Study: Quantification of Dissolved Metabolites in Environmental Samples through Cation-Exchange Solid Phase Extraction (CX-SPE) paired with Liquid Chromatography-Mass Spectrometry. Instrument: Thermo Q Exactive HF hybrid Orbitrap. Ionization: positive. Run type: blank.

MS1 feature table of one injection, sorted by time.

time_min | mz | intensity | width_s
7.00 | 243.134 | 1.7e4 | 8
7.01 | 139.073 | 4.9e4 | 14
7.01 | 126.078 | 4.6e4 | 17
7.01 | 157.083 | 3.3e4 | 13
7.01 | 504.123 | 3.2e4 | 45
7.01 | 120.056 | 2.8e4 | 55
7.01 | 127.050 | 2.4e4 | 29
7.01 | 399.347 | 2.3e4 | 43
7.01 | 106.065 | 2.2e4 | 12
7.01 | 147.080 | 1.7e4 | 37
7.03 | 112.062 | 5.0e4 | 22
7.03 | 506.206 | 3.1e4 | 77
7.05 | 113.046 | 2.2e4 | 5
7.05 | 244.133 | 1.7e4 | 9
7.06 | 382.201 | 3.5e4 | 85
7.06 | 140.107 | 2.0e4 | 33
7.06 | 232.062 | 1.5e4 | 8
7.08 | 97.051 | 1.7e4 | 8
7.09 | 252.159 | 5.3e4 | 15
7.09 | 368.600 | 2.3e4 | 25
7.09 | 195.113 | 1.9e4 | 36
7.09 | 151.033 | 1.9e4 | 19
7.09 | 579.278 | 1.9e4 | 5
7.09 | 138.055 | 1.8e4 | 6
7.09 | 202.217 | 1.6e4 | 6
7.11 | 132.056 | 2.5e4 | 21
7.11 | 680.480 | 2.5e4 | 33
7.11 | 284.197 | 2.3e4 | 34
7.11 | 244.264 | 1.7e4 | 10
7.12 | 302.138 | 2.0e4 | 22
7.12 | 429.279 | 2.0e4 | 18
7.12 | 289.176 | 1.6e4 | 10
7.14 | 135.044 | 2.5e4 | 39
7.14 | 98.097 | 2.3e4 | 31
7.14 | 159.031 | 2.0e4 | 12
7.14 | 227.183 | 1.8e4 | 9
7.14 | 178.986 | 1.7e4 | 7
7.17 | 252.049 | 4.5e4 | 65
7.17 | 657.255 | 2.4e4 | 41
7.17 | 217.089 | 2.2e4 | 13
7.17 | 149.060 | 1.7e4 | 7
7.19 | 396.169 | 4.4e4 | 65
7.19 | 219.047 | 1.8e4 | 10
7.19 | 431.385 | 1.6e4 | 6
7.20 | 236.081 | 4.1e4 | 56
7.20 | 475.143 | 3.5e4 | 54
7.20 | 91.042 | 2.6e4 | 82
7.20 | 262.144 | 2.4e4 | 20
7.20 | 208.170 | 2.3e4 | 37
7.20 | 717.127 | 2.0e4 | 12
7.22 | 214.126 | 4.8e4 | 121
7.22 | 146.118 | 1.8e4 | 18
7.23 | 89.071 | 9.3e4 | 5
7.23 | 145.097 | 8.8e4 | 5
7.23 | 131.082 | 8.3e4 | 4
7.23 | 142.098 | 7.8e4 | 4
7.23 | 139.098 | 7.6e4 | 4
7.23 | 167.093 | 6.8e4 | 4
7.23 | 164.093 | 5.8e4 | 6
7.23 | 126.077 | 5.2e4 | 5
7.23 | 76.076 | 5.0e4 | 7
7.23 | 579.687 | 4.7e4 | 7
7.23 | 155.082 | 4.1e4 | 8
7.23 | 127.062 | 4.0e4 | 23
7.23 | 449.338 | 3.9e4 | 65
7.23 | 579.278 | 3.8e4 | 8
7.23 | 521.217 | 3.8e4 | 26
7.23 | 84.045 | 3.2e4 | 57
7.23 | 172.109 | 3.1e4 | 7
7.23 | 181.097 | 3.1e4 | 98
7.23 | 523.232 | 3.0e4 | 16
7.23 | 372.961 | 3.0e4 | 39
7.23 | 89.035 | 2.9e4 | 10
7.23 | 153.066 | 2.9e4 | 13
7.23 | 216.124 | 2.9e4 | 8
7.23 | 466.991 | 2.7e4 | 7
7.23 | 152.071 | 2.5e4 | 92
7.23 | 145.076 | 2.5e4 | 57
7.23 | 164.118 | 2.4e4 | 18
7.23 | 113.046 | 2.4e4 | 11
7.23 | 331.201 | 2.3e4 | 14
7.23 | 121.076 | 2.3e4 | 10
7.23 | 663.453 | 2.1e4 | 7
7.23 | 217.107 | 2.1e4 | 12
7.23 | 96.058 | 2.1e4 | 71
7.23 | 349.994 | 2.0e4 | 18
7.23 | 243.134 | 1.9e4 | 10
7.25 | 86.097 | 2.7e4 | 21
7.26 | 223.116 | 2.1e4 | 15
7.28 | 438.179 | 3.9e4 | 104
7.28 | 89.060 | 1.6e4 | 15
7.30 | 312.144 | 1.7e4 | 17
7.31 | 198.112 | 2.5e4 | 10
7.31 | 237.076 | 1.9e4 | 8
7.31 | 136.076 | 1.5e4 | 4
7.33 | 179.064 | 2.0e4 | 23
7.33 | 214.180 | 1.3e4 | 9
7.34 | 229.118 | 4.3e4 | 66
7.34 | 126.077 | 4.2e4 | 26
7.34 | 158.118 | 2.2e4 | 54
7.34 | 289.176 | 1.5e4 | 7
7.36 | 119.090 | 2.7e4 | 38
7.36 | 159.030 | 2.4e4 | 15
7.36 | 680.480 | 2.1e4 | 13
7.37 | 127.062 | 2.1e4 | 11
7.39 | 142.098 | 9.4e4 | 5
7.39 | 168.113 | 9.3e4 | 4
7.39 | 412.390 | 8.9e4 | 4
7.39 | 117.066 | 8.7e4 | 4
7.39 | 181.108 | 8.2e4 | 4
7.39 | 114.066 | 8.0e4 | 5
7.39 | 145.097 | 6.9e4 | 4
7.39 | 198.124 | 6.8e4 | 38
7.39 | 164.093 | 6.8e4 | 4
7.39 | 167.093 | 6.6e4 | 4
7.39 | 117.103 | 6.5e4 | 7
7.39 | 100.087 | 6.3e4 | 8
7.39 | 175.098 | 6.1e4 | 4
7.39 | 101.108 | 6.1e4 | 5
7.39 | 178.108 | 6.0e4 | 12
7.39 | 139.098 | 6.0e4 | 7
7.39 | 100.051 | 5.9e4 | 4
7.39 | 177.113 | 5.6e4 | 9
7.39 | 170.129 | 5.4e4 | 6
7.39 | 152.118 | 4.9e4 | 12
7.39 | 184.108 | 4.5e4 | 5
7.39 | 176.093 | 3.9e4 | 17
7.39 | 613.245 | 3.7e4 | 36
7.39 | 141.102 | 3.7e4 | 6
7.39 | 85.040 | 3.7e4 | 38
7.39 | 143.118 | 3.6e4 | 14
7.39 | 202.108 | 3.6e4 | 7
7.39 | 164.082 | 3.5e4 | 24
7.39 | 207.124 | 3.2e4 | 6
7.39 | 216.124 | 3.0e4 | 10
7.39 | 160.108 | 3.0e4 | 25
7.39 | 100.040 | 2.7e4 | 26
7.39 | 140.959 | 2.5e4 | 24
7.39 | 394.189 | 2.3e4 | 12
7.39 | 67.030 | 2.3e4 | 44
7.39 | 68.050 | 2.3e4 | 52
7.39 | 212.258 | 2.2e4 | 5
7.39 | 117.049 | 2.1e4 | 7
7.39 | 406.057 | 2.1e4 | 13
7.39 | 61.068 | 1.8e4 | 18
7.39 | 298.176 | 1.8e4 | 9
7.40 | 252.123 | 7.2e4 | 17
7.40 | 474.144 | 5.2e4 | 54
7.40 | 232.061 | 1.9e4 | 15
7.40 | 82.053 | 1.8e4 | 12
7.42 | 328.160 | 5.1e4 | 10
7.42 | 550.709 | 4.3e4 | 26
7.42 | 411.260 | 2.6e4 | 104
7.42 | 148.112 | 2.4e4 | 34
7.42 | 427.154 | 2.4e4 | 9
7.42 | 540.535 | 2.3e4 | 22
7.42 | 227.184 | 2.1e4 | 6
7.42 | 144.927 | 2.1e4 | 26
7.44 | 461.139 | 7.5e4 | 48
7.44 | 211.294 | 3.7e4 | 30
7.44 | 170.118 | 2.5e4 | 15
7.44 | 109.102 | 2.4e4 | 36
7.44 | 512.504 | 2.2e4 | 38
7.44 | 176.139 | 2.1e4 | 6
7.44 | 521.216 | 1.9e4 | 9
7.44 | 153.066 | 1.5e4 | 8
7.45 | 410.183 | 3.3e4 | 69
7.45 | 217.089 | 2.4e4 | 11
7.45 | 297.160 | 1.8e4 | 7
7.47 | 505.120 | 5.0e4 | 49
7.47 | 155.087 | 3.4e4 | 68
7.47 | 551.708 | 2.0e4 | 6
7.47 | 77.039 | 1.9e4 | 6
7.48 | 113.060 | 2.3e4 | 107
7.50 | 93.045 | 5.3e4 | 302
7.50 | 445.666 | 4.5e4 | 44
7.50 | 340.123 | 4.2e4 | 22
7.50 | 181.140 | 3.5e4 | 11
7.50 | 312.144 | 2.3e4 | 8
7.50 | 136.076 | 2.1e4 | 7
7.50 | 349.994 | 2.0e4 | 6
7.50 | 311.945 | 1.9e4 | 8
7.51 | 656.253 | 8.8e4 | 65
7.51 | 115.050 | 1.9e4 | 4
7.53 | 447.159 | 9.3e4 | 48
7.53 | 136.022 | 5.1e4 | 34
7.53 | 467.147 | 3.9e4 | 46
7.53 | 315.158 | 3.8e4 | 30
7.53 | 406.203 | 3.6e4 | 88
7.53 | 299.160 | 3.5e4 | 58
7.53 | 464.993 | 3.0e4 | 58
7.53 | 216.066 | 2.7e4 | 63
7.53 | 368.600 | 2.7e4 | 22
7.53 | 352.047 | 2.5e4 | 51
7.54 | 140.986 | 2.2e4 | 54
7.56 | 385.197 | 2.9e4 | 59
7.56 | 119.040 | 2.6e4 | 19
7.56 | 427.155 | 1.4e4 | 5
7.57 | 294.032 | 5.2e4 | 147
7.57 | 251.054 | 4.5e4 | 22
